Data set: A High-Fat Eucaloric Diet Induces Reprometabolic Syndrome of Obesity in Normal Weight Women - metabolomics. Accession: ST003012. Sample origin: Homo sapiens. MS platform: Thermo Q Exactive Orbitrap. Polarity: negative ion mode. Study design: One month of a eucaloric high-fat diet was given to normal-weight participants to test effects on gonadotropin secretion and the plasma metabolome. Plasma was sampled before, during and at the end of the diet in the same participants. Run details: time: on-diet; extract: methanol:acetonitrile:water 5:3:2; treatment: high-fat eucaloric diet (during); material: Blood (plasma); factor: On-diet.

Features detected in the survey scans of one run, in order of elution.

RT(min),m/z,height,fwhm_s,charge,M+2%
2.31,209.083,9.5e4,5,-,-
2.31,295.143,8.5e4,3,-,-
2.31,258.100,8.4e4,2,-,-
2.31,217.120,8.4e4,4,-,-
2.31,387.098,7.8e4,2,-,-
2.31,72.992,7.8e4,10,-,-
2.31,129.975,7.4e4,13,-,-
2.31,215.068,7.4e4,5,-,-
2.31,123.030,7.2e4,5,-,-
2.32,367.215,1.2e5,10,-,-
2.32,343.171,6.7e4,9,-,-
2.32,404.292,6.5e4,9,-,-
2.33,298.247,8.6e4,2,-,-
2.33,87.951,6.7e4,11,-,-
2.33,347.263,1.0e5,29,-,-
2.34,534.409,1.5e5,31,-,-
2.34,283.228,1.3e5,3,-,-
2.34,389.258,1.1e5,12,-,-
2.34,514.240,9.7e4,18,-,-
2.34,810.509,7.8e4,2,-,-
2.34,481.303,6.8e4,4,-,-
2.34,387.257,6.4e4,3,-,-
2.35,579.358,2.8e5,45,-,-
2.35,521.259,2.7e5,19,1,-
2.35,456.271,2.4e5,19,-,-
2.35,531.249,2.4e5,22,1,-
2.35,403.289,2.3e5,16,-,-
2.35,306.201,1.8e5,16,-,-
2.35,509.261,1.1e5,15,-,-
2.35,509.362,6.1e4,2,-,-
2.35,205.159,1.5e5,2,-,-
2.35,285.244,7.0e4,3,-,-
2.35,816.577,6.7e4,4,-,-
2.36,190.109,1.4e5,2,-,-
2.36,417.304,7.1e4,3,-,-
2.36,250.145,3.5e5,2,-,-
2.36,180.077,2.2e5,9,-,-
2.36,229.120,2.0e5,3,-,-
2.36,188.082,7.9e4,10,-,-
2.36,139.061,7.8e4,9,-,-
2.36,168.077,7.7e4,8,-,-
2.36,220.084,7.5e4,1,-,-
2.36,139.069,7.5e4,3,-,-
2.36,205.109,7.0e4,5,-,-
2.36,123.038,6.8e4,2,-,-
2.37,375.319,1.2e5,7,-,-
2.37,688.582,1.1e5,39,-,-
2.37,545.210,8.2e4,9,-,-
2.37,473.385,7.6e4,4,-,-
2.37,513.238,2.4e5,20,-,-
2.37,115.014,1.7e5,2,-,-
2.37,453.238,8.3e4,17,-,-
2.37,750.543,7.5e4,17,-,-
2.37,113.071,6.7e4,1,-,-
2.37,110.023,6.2e4,2,-,-
2.38,211.170,2.5e5,2,-,-
2.38,94.003,1.6e5,3,-,-
2.38,617.063,1.5e5,2,-,-
2.38,207.088,1.1e5,14,-,-
2.38,545.264,9.2e4,19,-,-
2.38,209.083,8.4e4,5,-,-
2.38,392.310,7.5e4,6,-,-
2.38,157.086,6.4e4,3,-,-
2.39,471.264,2.8e5,22,-,-
2.39,253.217,1.1e5,10,-,-
2.39,97.003,9.8e4,5,-,-
2.39,106.010,7.5e4,9,-,-
2.39,404.292,6.1e4,2,-,-
2.40,129.975,7.5e4,4,-,-
2.40,453.304,5.7e4,2,-,-
2.40,378.276,5.4e4,2,-,-
2.40,408.268,3.5e5,21,-,-
2.40,249.186,2.1e5,2,-,-
2.40,527.254,1.1e5,22,-,-
2.40,227.069,7.4e4,2,-,-
2.40,228.108,7.0e4,2,-,-
2.40,317.127,6.4e4,1,-,-
2.41,257.212,2.1e5,5,-,-
2.41,529.466,1.4e5,2,-,-
2.41,241.217,1.1e5,11,-,-
2.41,126.066,7.9e4,9,-,-
2.41,205.966,7.8e4,6,-,-
2.41,171.102,7.2e4,3,-,-
2.41,472.259,7.1e4,6,-,-
2.41,463.344,6.2e4,1,-,-
2.41,177.041,8.0e4,10,-,-
2.41,306.201,7.6e4,2,-,-
2.41,84.019,6.5e4,3,-,-
2.42,106.036,2.6e5,6,-,-
2.42,275.202,9.0e4,2,-,-
2.42,253.084,6.7e4,2,-,-
2.42,220.084,6.2e4,2,-,-
2.42,73.028,8.0e4,9,-,-
2.42,300.263,7.3e4,3,-,-
2.43,100.998,3.5e5,4,-,-
2.43,467.233,3.0e5,19,-,-
2.43,106.044,1.8e5,2,-,-
2.43,396.348,1.0e5,4,-,-
2.43,113.071,8.1e4,2,-,-
2.43,129.029,6.3e4,2,-,-
2.44,779.518,1.7e5,14,1,-
2.44,536.381,5.9e4,2,-,-
2.44,750.544,6.7e4,3,-,-
2.45,299.202,1.2e5,2,-,-
2.45,299.259,3.5e5,5,-,-
2.45,246.100,1.4e5,4,-,-
2.45,470.288,1.1e5,19,-,-
2.45,139.069,7.8e4,3,-,-
2.45,212.069,7.3e4,5,-,-
2.45,186.086,6.6e4,4,-,-
2.45,101.034,6.2e4,5,-,-
2.45,149.071,5.7e4,5,-,-
2.46,444.245,2.4e5,17,-,-
2.46,87.839,1.1e5,4,-,-
2.46,341.270,7.9e4,4,-,-
2.46,244.120,8.9e4,7,-,-
2.46,259.095,8.2e4,13,-,-
2.46,189.097,7.8e4,10,-,-
2.46,223.028,7.8e4,2,-,-
2.46,241.056,6.5e4,1,-,-
2.46,221.104,6.3e4,5,-,-
2.46,211.082,6.2e4,4,-,-
2.47,404.328,5.0e4,4,-,-
2.48,301.218,2.7e5,2,-,-
2.48,284.127,9.8e4,13,-,-
2.48,377.273,2.7e5,22,1,-
2.48,94.028,1.3e5,2,-,-
2.48,446.242,1.1e5,18,-,-
2.48,507.191,9.5e4,18,-,-
2.48,154.040,9.2e4,9,-,-
2.48,285.111,7.6e4,3,-,-
2.48,112.039,7.0e4,15,-,-
2.48,84.019,6.8e4,3,-,-
2.48,72.008,6.1e4,5,-,-
2.48,180.972,5.3e4,3,-,-
2.49,251.202,1.9e5,2,-,-
2.49,93.044,1.8e5,2,-,-
2.49,492.282,1.2e5,20,-,-
2.49,472.259,7.9e4,3,-,-
2.50,215.068,1.2e5,13,-,-
2.50,209.083,1.1e5,20,-,-
2.50,217.120,1.1e5,10,-,-
2.50,123.038,9.6e4,20,-,-
2.50,211.099,9.6e4,12,-,-
2.50,213.097,9.4e4,12,-,-
2.50,235.074,9.3e4,7,-,-
2.50,178.081,8.8e4,3,-,-
2.50,205.109,8.2e4,2,-,-
2.50,144.043,8.1e4,7,-,-
2.50,253.096,7.5e4,5,-,-
2.50,320.138,7.5e4,3,-,-
2.50,100.003,7.1e4,7,-,-
2.50,295.143,7.0e4,5,-,-
2.50,534.355,6.8e4,7,-,-
2.50,228.125,6.2e4,4,-,-
2.50,124.014,1.3e5,4,-,-
2.50,373.278,1.0e5,31,-,-
2.50,232.120,7.5e4,10,-,-
2.51,283.228,6.1e4,2,-,-
2.51,248.080,5.8e4,3,-,-
2.52,793.551,1.2e5,54,-,-
2.52,75.701,1.0e5,1,-,-
2.52,445.239,3.7e5,17,-,-
2.52,271.228,2.3e5,6,-,-
2.52,375.269,1.4e5,2,-,-
2.52,535.274,1.2e5,15,-,-
2.52,87.839,1.0e5,2,-,-
2.52,465.359,1.0e5,2,-,-
2.52,527.201,9.8e4,20,-,-
2.52,614.359,8.1e4,10,-,-
2.52,405.304,7.0e4,4,-,-
2.53,607.514,1.9e5,2,-,-
2.53,473.386,7.8e4,6,-,-
2.53,888.561,6.6e4,5,-,-
2.53,323.223,1.7e5,2,-,-
2.53,345.205,1.2e5,2,-,-
2.53,685.491,1.2e5,2,-,-
2.54,253.121,2.7e5,3,-,-
2.54,296.127,1.2e5,25,-,-
2.54,332.138,1.1e5,9,-,-
2.54,255.137,9.6e4,8,-,-
2.54,240.108,7.5e4,5,-,-
2.54,317.127,7.5e4,8,-,-
2.54,171.102,1.6e5,3,-,-
2.54,208.062,1.0e5,14,-,-
2.54,189.097,8.6e4,4,-,-
2.54,214.084,7.6e4,9,-,-
2.54,141.066,7.3e4,28,-,-
2.54,701.595,6.8e4,4,-,-
2.54,389.283,6.3e4,4,-,-
2.55,135.944,5.7e4,7,-,-
2.56,135.075,7.2e4,9,-,-
2.56,206.068,7.0e4,3,-,-
2.56,211.082,6.7e4,3,-,-
2.56,280.096,6.4e4,2,-,-
2.56,239.202,1.2e5,4,-,-
2.56,489.359,7.9e4,3,-,-
2.56,443.317,6.4e4,2,-,-
2.57,281.127,1.2e5,17,-,-
2.57,231.089,9.7e4,10,-,-
2.57,612.332,7.4e4,10,-,-
2.57,171.138,6.5e4,2,-,-
2.57,73.028,6.5e4,4,-,-
2.57,162.030,6.4e4,6,-,-
2.57,533.352,2.1e5,41,1,-
2.57,87.839,1.1e5,3,-,-
2.57,129.975,9.7e4,10,-,-
2.57,157.086,9.4e4,5,-,-
2.57,361.279,8.4e4,18,-,-
2.57,831.677,8.2e4,7,-,-
2.57,283.228,7.1e4,2,-,-
2.57,614.359,7.0e4,2,-,-
2.57,509.261,6.6e4,3,-,-
2.57,740.524,6.0e4,5,-,-
2.58,687.579,1.9e5,41,-,-
2.58,311.296,1.8e5,4,-,-
2.58,116.923,1.4e5,4,-,-
2.58,657.336,1.2e5,49,1,-
2.58,580.360,1.1e5,51,-,-
2.58,313.239,1.1e5,5,-,-
2.58,533.407,3.7e5,35,-,-
2.58,611.384,1.2e5,13,-,-
2.58,481.303,1.0e5,25,-,-
2.58,93.824,8.1e4,32,-,-
2.58,509.362,6.3e4,7,-,-
2.59,414.323,1.8e5,3,-,-
2.59,136.014,5.0e4,2,-,-
2.59,196.072,5.0e4,3,-,-
2.60,141.029,5.7e4,3,-,-
2.61,116.923,1.6e5,10,-,-
2.61,858.528,5.2e4,3,-,-
2.62,175.098,2.7e5,12,-,-
2.62,238.110,1.6e5,7,-,-
2.62,215.093,1.5e5,4,-,-
2.62,174.086,1.5e5,11,-,-
2.62,148.087,1.4e5,4,-,-
2.62,220.084,1.1e5,4,-,-
2.62,186.086,9.8e4,3,-,-
2.62,124.058,9.7e4,37,-,-
2.62,240.108,9.6e4,5,-,-
2.62,244.120,9.6e4,6,-,-
2.62,144.043,9.5e4,4,-,-
2.62,175.081,9.4e4,3,-,-
2.62,271.095,8.6e4,7,-,-
2.62,128.024,6.6e4,4,-,-
2.63,521.392,1.2e5,11,-,-
2.63,87.839,1.1e5,5,-,-
2.63,201.906,8.9e4,9,-,-
2.63,84.019,6.6e4,9,-,-
2.63,100.003,6.4e4,9,-,-
2.63,72.008,6.3e4,5,-,-
2.63,295.189,1.9e5,2,-,-
2.63,635.475,1.6e5,1,-,-
2.63,145.059,1.4e5,3,-,-
2.63,329.289,1.0e5,45,-,-
2.63,217.120,9.8e4,7,-,-
2.63,256.095,9.2e4,11,-,-
2.63,831.676,8.8e4,4,-,-
2.63,294.111,8.8e4,10,-,-
2.63,137.891,8.3e4,11,-,-
2.63,451.292,7.5e4,13,-,-
2.63,232.120,7.3e4,5,-,-
2.63,140.939,6.8e4,3,-,-
2.63,108.046,6.8e4,6,-,-
2.63,185.065,6.6e4,3,-,-
2.63,701.594,6.5e4,5,-,-
2.63,116.034,6.3e4,4,-,-
2.64,201.078,3.3e5,9,-,-
2.64,273.207,2.4e5,2,-,-
2.64,205.966,1.4e5,11,-,-
2.64,92.013,7.3e4,3,-,-
2.64,253.104,7.0e4,3,-,-
2.64,189.041,6.7e4,4,-,-
2.64,205.109,6.5e4,3,-,-
2.64,172.087,5.9e4,12,-,-
2.64,116.923,1.6e5,7,-,-
2.64,125.054,1.2e5,34,-,-
2.64,101.034,8.8e4,12,-,-
2.64,112.998,8.6e4,13,-,-
2.64,256.846,7.2e4,20,-,-
2.64,171.102,5.8e4,3,-,-
2.65,398.328,1.6e5,3,-,-
2.65,136.014,9.9e4,5,-,-
2.65,109.003,7.6e4,3,-,-
2.66,321.205,2.1e5,2,-,-
2.66,661.491,1.2e5,2,-,-
2.67,671.297,6.4e4,3,-,-
2.68,163.069,6.5e4,3,-,-
2.68,239.060,1.9e5,3,-,-
2.68,521.394,1.1e5,14,-,-
2.68,724.529,8.5e4,7,-,-
2.68,140.939,8.2e4,5,-,-
2.68,313.079,7.9e4,2,-,-
2.68,108.032,7.1e4,6,-,-
2.69,828.576,6.4e4,2,-,-
2.69,404.328,6.1e4,6,-,-
2.69,192.088,9.9e4,10,-,-
2.69,265.096,7.3e4,5,-,-
2.69,256.132,7.0e4,6,-,-
2.69,285.111,6.8e4,5,-,-
2.69,171.102,5.6e4,3,-,-
2.69,155.045,5.3e4,3,-,-
2.69,658.337,5.2e4,4,-,-
2.70,119.035,3.5e5,6,-,-
2.70,230.068,8.1e4,16,-,-
2.70,189.041,7.7e4,4,-,-
2.70,186.086,7.4e4,5,-,-
2.70,224.069,7.3e4,6,-,-
2.70,228.108,7.1e4,8,-,-
2.70,135.075,6.8e4,2,-,-
2.70,184.070,6.6e4,3,-,-
2.70,141.029,6.2e4,3,-,-
2.70,161.913,1.2e5,31,-,-
2.71,137.891,7.6e4,11,-,-
2.71,557.458,6.9e4,4,-,-
2.71,185.070,5.5e4,4,-,-
2.71,559.473,2.7e5,1,-,-
2.71,69.808,1.1e5,2,-,-
2.71,361.236,1.1e5,2,-,-
2.71,379.158,9.4e4,2,-,-
2.71,113.071,9.1e4,6,-,-
2.71,186.041,8.3e4,4,-,-
2.71,206.068,8.0e4,7,-,-
2.71,194.905,6.7e4,12,-,-
2.71,143.070,5.4e4,3,-,-
2.72,375.221,3.3e5,2,-,-
2.72,687.506,2.9e5,2,1,-
2.72,329.249,2.3e5,2,-,-
2.72,429.213,7.4e4,9,-,-
2.72,419.151,7.0e4,2,-,-
2.72,87.839,1.2e5,5,-,-
2.72,182.950,9.6e4,8,-,-
2.72,139.061,8.3e4,30,-,-
2.72,320.138,6.5e4,6,-,-
2.72,131.009,6.2e4,9,-,-
2.74,212.069,7.3e4,3,-,-
2.74,211.098,7.2e4,2,-,-
2.74,256.132,7.0e4,3,-,-
2.74,238.093,6.5e4,3,-,-
2.74,597.369,3.4e5,41,1,-
2.74,789.528,2.5e5,29,-,-
2.74,378.293,1.9e5,42,-,-
2.74,375.319,1.7e5,11,-,-
2.74,835.509,1.7e5,15,-,-
2.74,375.269,1.5e5,11,-,-
2.74,614.359,1.2e5,16,-,-
2.74,375.314,1.1e5,8,-,-
2.74,612.332,1.1e5,16,-,-
2.74,509.362,9.9e4,7,-,-
2.74,724.530,9.8e4,22,-,-
2.74,473.385,7.7e4,5,-,-
2.74,858.527,7.2e4,9,-,-
2.74,73.028,7.0e4,12,-,-
2.74,831.676,6.7e4,7,-,-
2.74,862.434,6.6e4,7,-,-
2.74,449.295,6.3e4,8,-,-
2.74,378.304,6.0e4,3,-,-
2.74,143.045,4.5e4,3,-,-
2.75,299.259,1.6e5,10,-,-
2.75,144.019,6.1e4,4,-,-
2.75,392.309,1.0e5,35,-,-
2.75,747.567,7.0e4,5,-,-
2.76,392.283,1.3e5,30,-,-
2.76,146.965,5.3e4,2,-,-
2.77,160.934,2.1e5,25,-,-
2.77,217.854,1.1e5,29,-,-
2.77,534.355,7.4e4,8,-,-
2.77,121.003,6.8e4,3,-,-
2.79,140.939,8.3e4,13,-,-
2.79,139.070,6.3e4,3,-,-
2.79,287.223,6.3e4,1,-,-
2.79,72.008,5.5e4,3,-,-
2.79,111.038,5.3e4,4,-,-
2.80,285.111,8.4e4,2,-,-
2.80,87.951,7.8e4,30,-,-
2.80,209.058,6.5e4,4,-,-
2.80,185.065,6.1e4,2,-,-
2.80,178.081,6.0e4,4,-,-
2.80,119.035,3.1e5,3,-,-
2.80,106.036,2.9e5,8,-,-
2.80,611.330,1.7e5,28,-,-
2.80,192.077,1.2e5,2,-,-
2.80,100.003,8.5e4,5,-,-
2.80,740.525,7.6e4,3,-,-
2.80,75.007,6.3e4,3,-,-
2.80,98.396,6.1e4,11,-,-
2.80,169.061,4.9e4,3,-,-
2.81,106.003,6.3e4,4,-,-
2.81,256.084,5.4e4,3,-,-
2.81,167.045,5.3e4,3,-,-
2.81,389.289,5.9e4,6,-,-
2.81,701.595,5.0e4,3,-,-
2.82,240.108,5.7e4,2,-,-
2.82,658.337,5.7e4,3,-,-
2.83,239.060,5.8e4,8,-,-
2.83,217.120,1.0e5,7,-,-
2.83,148.087,1.0e5,19,-,-
2.83,168.077,7.9e4,18,-,-
2.83,121.003,7.7e4,3,-,-
2.83,136.070,7.6e4,3,-,-
